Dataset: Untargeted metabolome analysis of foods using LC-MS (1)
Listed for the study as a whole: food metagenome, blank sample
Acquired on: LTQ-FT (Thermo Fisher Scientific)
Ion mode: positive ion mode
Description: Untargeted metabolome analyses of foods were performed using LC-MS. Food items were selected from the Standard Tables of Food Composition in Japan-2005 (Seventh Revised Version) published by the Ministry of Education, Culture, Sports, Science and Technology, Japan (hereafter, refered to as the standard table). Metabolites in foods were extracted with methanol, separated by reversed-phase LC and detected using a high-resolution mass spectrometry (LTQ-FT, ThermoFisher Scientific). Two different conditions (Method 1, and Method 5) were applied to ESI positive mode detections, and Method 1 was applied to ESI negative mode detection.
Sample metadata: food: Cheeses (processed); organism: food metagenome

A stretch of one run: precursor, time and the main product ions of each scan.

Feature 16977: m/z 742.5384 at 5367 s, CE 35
601.5309 100

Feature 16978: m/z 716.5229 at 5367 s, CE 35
575.4944 100
699.2757 6

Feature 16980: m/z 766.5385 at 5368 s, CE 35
341.3077 8
625.5211 100
722.7093 5
723.6118 2

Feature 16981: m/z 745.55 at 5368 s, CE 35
339.2145 1
602.5585 15
603.8016 39
604.6896 100
728.4865 2

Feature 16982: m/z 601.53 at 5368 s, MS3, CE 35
175.1146 8
177.1428 5
189.2756 5
191.1857 5
241.1129 5
245.3423 7
247.4060 10
249.3386 6
263.3030 50
265.3458 100
319.3234 35
321.3494 10
335.5510 9
337.5309 5
339.3135 6
509.5656 5
527.6996 19
545.3682 7

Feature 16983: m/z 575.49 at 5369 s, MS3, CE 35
175.1877 7
189.2138 8
207.1999 6
220.9770 7
239.0359 67
245.2382 25
249.3851 13
255.2504 11
263.3047 100
301.4009 16
311.6301 9
313.5024 9
319.3449 88
335.4487 8
347.3465 10
483.6985 11
501.4827 50
519.6092 10

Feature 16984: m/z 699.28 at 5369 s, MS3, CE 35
225.0275 54
298.9189 28
315.1871 20
323.2595 19
329.9255 80
339.4045 47
353.1579 37
359.1375 26
373.1754 50
397.4263 21
419.1379 22
490.9655 31
550.9722 23
594.6497 41
595.3865 100
637.2974 19
655.3148 25
681.2933 37

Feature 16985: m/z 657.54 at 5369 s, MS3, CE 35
206.5556 5
264.4902 10
474.7303 33
488.7985 15
598.2887 100

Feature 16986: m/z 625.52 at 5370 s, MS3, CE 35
227.3252 3
253.2137 2
323.2620 7
341.4205 100
395.4003 3
463.7905 3

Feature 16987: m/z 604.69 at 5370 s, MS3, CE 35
158.6792 26
177.3409 10
191.8299 13
236.2771 13
246.3928 37
247.3131 23
248.2731 7
264.3465 15
265.6250 100
266.3217 67
267.2897 25
268.1898 23
320.6550 28
322.3006 16
339.3806 21
340.3343 48
529.6789 51
530.7020 30

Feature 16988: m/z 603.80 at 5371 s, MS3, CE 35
171.9610 14
191.3401 22
205.1888 24
235.0684 18
248.4743 14
265.1664 100
266.8697 41
292.2302 12
318.5381 15
319.9168 9
323.2164 11
339.2507 7
529.3808 27
547.6143 23
548.6855 14

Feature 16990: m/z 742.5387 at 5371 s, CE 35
601.5212 100

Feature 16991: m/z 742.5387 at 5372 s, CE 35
601.5987 100
602.5544 78

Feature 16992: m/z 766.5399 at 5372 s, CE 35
341.3888 6
625.5742 100
722.5051 3
723.3450 3

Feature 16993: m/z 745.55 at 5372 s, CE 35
602.5385 9
603.5213 12
604.6426 100

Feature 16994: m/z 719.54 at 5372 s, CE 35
575.7813 3
576.8995 12
577.5729 100
578.6230 92
701.6962 2

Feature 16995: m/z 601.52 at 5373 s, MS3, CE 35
175.3651 10
189.1560 8
191.0690 11
203.0593 7
213.3205 4
245.3224 5
247.2959 8
263.1815 49
265.3097 100
273.2114 4
301.3407 8
319.3578 42
321.4861 8
339.3455 5
355.0653 4
527.5534 22
545.6119 3
547.8587 4

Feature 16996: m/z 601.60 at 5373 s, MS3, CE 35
177.3976 15
179.1347 10
187.2527 8
199.1834 9
223.2274 9
243.4787 8
245.2814 19
249.3826 11
263.3439 72
265.2662 100
275.6230 8
283.4164 17
319.3071 54
321.3660 15
324.2886 10
371.1522 17
509.6097 30
527.6817 36

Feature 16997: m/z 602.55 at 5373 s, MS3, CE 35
188.9849 10
203.2190 8
229.1618 7
245.2877 16
247.3564 13
263.2559 65
264.2551 12
265.3676 100
266.2124 27
273.4420 9
303.1157 7
319.3120 78
320.4315 13
321.3118 13
323.6015 7
401.4753 7
527.5911 29
541.5671 7

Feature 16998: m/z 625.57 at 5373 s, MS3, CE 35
201.3406 3
223.2862 1
267.2960 3
323.7404 2
341.3284 100
395.3737 2

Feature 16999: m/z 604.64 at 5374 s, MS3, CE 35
192.2316 12
204.9238 10
211.1870 8
246.3103 20
247.2322 13
263.4007 7
264.8066 20
265.4647 47
266.4213 60
288.2676 17
303.1833 7
340.0337 100
350.5367 12
412.5021 26
434.3931 23
529.2997 41
530.7775 12
544.6044 17

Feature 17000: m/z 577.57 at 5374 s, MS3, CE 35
191.4303 21
198.9965 10
219.4035 15
228.1626 42
237.3803 100
239.0635 36
240.2394 12
247.2016 44
265.3477 76
267.1589 11
284.5438 30
290.2701 52
315.3822 9
320.3291 30
325.5206 22
375.2202 9
485.5570 11
503.6235 21

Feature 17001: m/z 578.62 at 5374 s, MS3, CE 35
200.3402 27
213.0867 25
218.2248 33
220.0898 28
237.2554 77
239.1161 79
247.1522 22
249.2195 46
265.2576 60
266.3590 100
267.8405 70
275.3024 35
320.2589 52
321.2001 45
324.5434 37
503.6032 83
504.5437 32
521.0165 88

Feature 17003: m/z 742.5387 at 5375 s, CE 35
601.5681 100
602.6359 52

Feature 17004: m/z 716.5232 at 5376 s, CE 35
575.8514 15
576.5911 100
577.5613 75
700.2238 5
701.2697 2

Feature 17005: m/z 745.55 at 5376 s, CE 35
601.4163 1
602.6336 12
603.6257 35
604.5800 100
728.0101 1

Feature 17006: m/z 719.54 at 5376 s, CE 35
575.5633 2
577.5795 100
578.5235 34
701.5078 1

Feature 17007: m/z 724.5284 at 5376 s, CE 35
361.3956 26
364.3008 100
583.3658 1
664.6596 3
706.5958 11

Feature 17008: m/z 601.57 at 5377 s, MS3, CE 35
191.1604 10
194.9946 21
203.2116 10
217.4652 11
221.1924 12
235.1694 13
245.2642 26
247.2915 25
249.1497 11
263.2903 95
265.3163 100
273.0046 28
319.3771 40
321.2467 9
337.3719 11
339.6889 10
509.4529 37
527.7131 40

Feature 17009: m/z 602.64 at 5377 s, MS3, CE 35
224.3930 34
245.3045 23
263.3732 46
265.1489 50
266.2949 59
267.3315 26
278.2964 22
301.1735 22
319.2645 69
320.2598 100
321.3197 55
322.4862 46
388.0390 33
433.5781 24
448.8638 22
510.8754 32
527.4446 35
528.6391 44

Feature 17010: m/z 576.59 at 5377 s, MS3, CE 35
162.0066 12
176.3536 12
178.1815 26
238.2575 23
239.0779 53
240.1311 14
245.5481 17
263.3572 33
264.2714 100
266.1542 9
277.7173 18
301.0748 9
319.3281 13
320.3906 65
362.5466 12
502.5485 24
503.4505 11
520.6990 17

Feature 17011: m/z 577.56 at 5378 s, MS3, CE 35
190.1176 25
237.5045 100
239.2547 32
241.3537 39
257.0823 19
263.6569 32
264.2889 17
265.4842 34
267.1573 30
273.0239 22
297.2858 27
313.5002 22
320.0682 38
336.3689 30
436.7668 17
484.3948 20
502.3995 36
503.5403 65

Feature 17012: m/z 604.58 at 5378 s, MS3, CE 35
174.9399 15
205.2838 10
246.6353 35
247.7005 29
261.6035 14
265.3076 100
266.1075 43
267.2950 18
292.3295 16
321.5541 17
339.4123 68
340.7280 13
341.6745 15
394.4485 11
484.3523 16
510.7259 19
512.6867 19
530.4767 17

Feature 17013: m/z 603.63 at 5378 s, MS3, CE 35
221.5892 27
222.9338 24
263.1713 25
263.9218 10
265.3152 100
266.5147 19
339.3243 23
547.4754 24

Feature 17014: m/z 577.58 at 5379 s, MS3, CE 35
223.3837 10
237.2398 100
238.7960 20
239.6846 18
247.0186 24
249.4214 13
250.0917 8
264.1320 12
265.2295 82
267.0791 37
293.5977 9
297.3466 9
303.4272 22
313.1372 8
314.4973 13
323.3055 19
336.0527 8
503.6511 90

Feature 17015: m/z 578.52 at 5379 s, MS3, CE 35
168.8380 13
193.9352 14
202.2123 13
204.0619 15
221.0808 17
237.3515 77
238.5482 36
239.3244 40
263.3977 56
265.2447 100
266.1042 17
268.3794 14
313.3607 16
321.3137 23
433.5530 15
486.1727 12
503.4713 25
504.0773 13

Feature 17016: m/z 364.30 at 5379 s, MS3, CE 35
266.4067 100
284.3102 2

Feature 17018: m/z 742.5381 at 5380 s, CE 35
601.5529 81
602.5298 100

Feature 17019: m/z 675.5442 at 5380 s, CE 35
220.2757 1
252.0499 1
372.4146 1
422.0717 1
464.0994 1
493.5531 2
553.2406 1
573.5375 2
587.7728 2
598.5068 11
657.4489 100

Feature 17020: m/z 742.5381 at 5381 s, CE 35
601.5865 6
602.8104 22
603.5347 100
604.2393 1

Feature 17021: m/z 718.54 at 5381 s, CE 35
575.5165 7
576.5652 100
577.5944 73
700.2648 5
701.2911 2

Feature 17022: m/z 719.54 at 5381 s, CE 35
575.6679 1
576.9423 11
577.5944 100
578.6103 37
701.2078 1

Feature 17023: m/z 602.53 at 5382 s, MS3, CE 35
177.1090 7
189.2212 17
205.1992 8
217.4021 9
245.2785 31
263.2650 59
264.5660 12
265.2516 100
266.3067 11
273.3111 9
319.3688 69
320.4584 21
321.3293 11
339.3611 19
387.2875 7
509.5540 10
527.5684 60
528.8282 9

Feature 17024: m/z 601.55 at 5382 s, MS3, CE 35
175.1288 7
207.2149 6
209.1868 8
245.2443 39
247.3493 19
249.2018 8
261.4712 6
263.2073 43
265.2025 100
301.0881 5
315.4045 5
319.2665 49
321.2275 12
335.1418 6
337.4310 8
379.4225 7
527.6966 52
545.6382 10

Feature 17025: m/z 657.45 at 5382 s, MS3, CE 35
183.8688 3
236.1213 18
309.7542 3
374.9706 27
392.5722 7
474.5624 49
598.2748 100
598.9794 16

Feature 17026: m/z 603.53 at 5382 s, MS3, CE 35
190.0753 8
201.2780 9
246.6654 22
249.3050 24
264.3627 17
265.2613 100
266.2213 35
283.6252 8
285.4850 11
319.3949 24
320.2800 38
321.5243 14
339.1229 15
389.0156 11
445.8951 9
528.6603 23
529.4933 45
546.1907 11

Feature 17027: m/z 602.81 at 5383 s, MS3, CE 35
176.1660 17
178.1260 21
189.2651 32
236.0848 48
245.1205 26
264.5046 63
265.2876 100
266.3473 87
267.2979 20
285.3473 43
319.4572 42
320.5736 26
323.7141 43
394.4200 23
501.7810 22
528.5343 55
529.6896 31
546.6544 24

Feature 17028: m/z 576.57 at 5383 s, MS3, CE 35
167.1431 30
173.3688 26
189.1122 25
189.9454 29
215.9042 21
235.4633 26
239.9173 19
245.2864 29
246.5172 23
262.3033 16
263.4272 51
264.3483 100
311.1657 17
319.3389 56
320.3879 45
434.2745 17
502.6018 26
504.9205 19

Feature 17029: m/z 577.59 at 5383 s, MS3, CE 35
175.0428 16
187.1313 43
219.4261 36
237.1945 62
239.3491 68
240.3170 19
245.2070 41
260.6487 30
263.3521 39
264.4500 68
265.4036 67
267.0781 37
312.5835 21
313.2189 45
319.3313 36
320.5913 39
484.6297 39
502.6331 100

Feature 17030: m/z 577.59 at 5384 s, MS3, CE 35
177.2132 26
205.1085 17
215.5080 30
237.2846 89
238.9826 87
245.4421 21
247.4627 45
253.0179 20
263.1917 41
265.2300 100
267.4655 19
298.4098 21
311.5242 12
313.0594 33
315.2975 27
319.1467 39
321.1794 30
420.9639 30

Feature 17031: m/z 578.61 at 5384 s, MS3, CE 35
169.3324 17
177.1867 30
189.0715 13
191.2486 56
221.2084 15
236.9667 26
238.4706 65
240.2103 17
247.2028 62
264.4028 37
265.3664 100
294.4826 49
308.8876 28
314.6274 13
320.2495 35
322.6691 16
323.4096 14
342.4385 22

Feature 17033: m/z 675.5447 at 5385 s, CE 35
218.8224 1
336.2506 1
364.3060 2
393.1247 1
433.3839 1
498.4334 3
538.1277 1
564.1759 1
574.8077 2
598.3093 6
614.5234 2
625.5287 1
657.4727 100
658.3134 2

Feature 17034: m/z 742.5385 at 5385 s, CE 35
601.6548 9
602.7610 32
603.6525 100

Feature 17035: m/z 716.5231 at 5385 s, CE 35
575.6553 12
576.5438 99
577.5488 100
700.1791 3
701.4518 1

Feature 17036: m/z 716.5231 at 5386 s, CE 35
575.5403 100
576.5394 64
596.2990 1
699.3458 4
700.2346 3

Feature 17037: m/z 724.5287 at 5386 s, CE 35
361.3943 23
364.3802 100
390.3786 2
583.4459 2
599.5339 1
664.6771 3
706.5303 11

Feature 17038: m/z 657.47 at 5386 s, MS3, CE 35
183.9446 15
236.5180 37
374.2740 30
474.7252 100
553.3053 15
598.5509 73

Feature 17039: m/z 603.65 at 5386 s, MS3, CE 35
178.0492 19
191.1089 15
232.1773 20
244.3757 16
248.5099 16
257.4816 12
263.4177 28
264.4413 23
265.2732 100
266.2654 41
267.2241 41
287.1944 14
303.2228 30
319.3245 13
320.4487 26
323.3108 10
339.3049 61
529.5113 41

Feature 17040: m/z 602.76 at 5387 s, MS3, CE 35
175.0214 13
177.3356 14
191.2034 16
193.3279 23
201.1987 12
237.0526 18
240.0043 14
263.2668 17
264.4092 15
265.2993 100
266.4061 74
267.4540 33
302.3369 21
320.3925 32
323.6114 13
340.2225 11
373.2976 15
528.5643 22

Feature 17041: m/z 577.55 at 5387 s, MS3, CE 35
164.3690 18
165.2565 18
176.2483 15
177.3000 20
221.0189 19
237.1853 39
238.4909 31
239.3514 48
245.3059 35
247.2182 18
263.1737 100
264.4747 49
265.2244 24
302.2155 19
309.8823 18
319.3909 32
320.4172 88
502.5190 67

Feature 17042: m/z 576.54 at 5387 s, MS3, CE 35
175.1692 8
187.0415 14
190.1923 9
201.9426 10
213.2616 12
222.3128 14
239.1238 59
239.9963 36
245.3772 28
246.3247 16
263.3907 33
264.3593 100
299.9459 11
302.4332 17
319.4885 46
320.4805 12
432.7599 19
502.7255 32

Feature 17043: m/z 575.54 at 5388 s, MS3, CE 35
163.1806 9
177.1631 6
184.8294 10
189.0653 5
213.2951 6
235.0451 7
239.0338 59
245.2272 20
261.4386 6
263.2668 100
265.3210 10
293.4826 5
313.3671 9
319.3372 47
333.1490 6
335.2222 7
479.3748 5
501.4895 30

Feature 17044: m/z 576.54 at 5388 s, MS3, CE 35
175.0962 18
177.2322 14
179.9146 8
189.0580 11
233.3091 10
238.3849 16
239.1262 50
245.5356 16
259.2365 13
263.3085 21
264.3253 16
313.1245 30
319.3127 100
339.4154 18
340.6903 41
376.2357 12
501.4543 52
502.4439 16

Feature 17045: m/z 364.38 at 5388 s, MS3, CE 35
266.3037 100

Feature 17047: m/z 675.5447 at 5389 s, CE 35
481.3366 2
598.3787 7
657.4749 100
658.5377 4

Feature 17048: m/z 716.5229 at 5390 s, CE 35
575.5686 100
699.2678 5

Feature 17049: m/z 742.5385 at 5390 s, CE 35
601.5928 6
602.7017 17
603.5411 100
604.1918 1

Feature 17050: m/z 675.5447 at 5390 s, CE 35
432.9894 1
595.2885 1
598.3890 8
599.7457 1
631.5095 2
657.4953 100
658.5040 18
667.6789 1

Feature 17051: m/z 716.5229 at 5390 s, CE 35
575.5580 100
576.5345 20
699.2846 4
700.2762 2

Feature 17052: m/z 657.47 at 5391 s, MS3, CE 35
184.0492 34
225.0687 6
295.3496 5
300.2422 3
374.1338 5
392.6208 19
474.6402 55
488.6141 4
598.4323 100
639.5311 5

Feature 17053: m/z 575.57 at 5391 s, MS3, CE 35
175.0451 16
177.1491 9
189.4256 12
207.1758 9
219.3616 7
239.0103 47
239.6322 7
245.2968 23
249.3363 6
263.2329 100
265.3510 11
297.2963 6
301.2471 8
313.2518 14
319.4458 61
349.5681 7
501.6097 46
519.5284 6

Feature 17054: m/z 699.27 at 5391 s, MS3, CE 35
225.1684 39
265.2031 29
293.0499 23
313.0406 38
353.3964 13
445.2244 28
584.1172 18
595.1484 100
611.5615 41

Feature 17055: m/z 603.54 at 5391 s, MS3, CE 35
209.0730 22
223.0259 14
245.1899 30
246.0715 15
247.3800 36
263.2561 92
264.1351 34
265.1542 100
266.3049 100
280.2003 15
319.2238 35
320.3506 95
322.3561 20
323.3829 28
339.3577 39
354.5328 15
528.6395 49
546.6821 27

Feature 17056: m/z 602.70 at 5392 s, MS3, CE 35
176.2978 18
203.1759 55
219.3194 39
222.2120 33
231.2176 21
235.3009 23
244.2431 31
245.4455 54
247.4188 21
265.0379 100
266.4255 83
279.4857 18
320.3539 32
321.3357 15
322.1227 30
510.6399 28
528.5622 97
546.6052 43
